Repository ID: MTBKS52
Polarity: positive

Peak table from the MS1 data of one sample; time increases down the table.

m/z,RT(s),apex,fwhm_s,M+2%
219.171,761,2.0e0,6,-
253.898,761,2.0e0,3,-
140.996,762,2.5e1,7,-
124.961,762,1.0e1,4,-
102.129,762,5.1e0,4,-
664.135,762,2.0e0,4,-
468.389,762,1.5e1,5,-
517.382,762,9.0e0,7,-
340.369,763,3.5e1,5,-
165.992,763,1.7e1,6,-
100.015,763,1.5e1,7,-
101.508,763,9.1e0,9,-
141.961,764,4.0e1,5,-
117.960,764,1.2e1,6,-
451.374,764,8.1e0,4,-
124.950,764,3.0e0,5,-
256.907,765,6.1e0,5,-
438.377,765,5.1e0,8,-
127.970,765,2.0e0,3,-
243.889,765,3.0e1,11,-
100.010,765,1.3e1,5,-
219.171,765,2.0e0,6,-
117.967,766,1.2e1,6,-
468.377,766,1.0e1,4,-
151.975,766,3.0e0,4,-
112.519,766,2.5e1,6,-
158.007,766,8.1e0,5,-
178.999,766,8.1e0,5,-
639.176,766,6.1e0,6,-
166.983,766,6.1e0,5,-
240.896,766,3.0e0,5,-
154.972,767,1.5e1,6,-
144.986,767,7.6e0,5,-
102.130,767,7.1e0,8,-
130.016,767,6.1e0,4,-
141.989,767,2.4e1,6,-
156.999,768,1.1e1,5,-
114.971,768,8.1e0,2,-
146.982,768,7.1e0,4,-
182.973,768,3.0e1,6,-
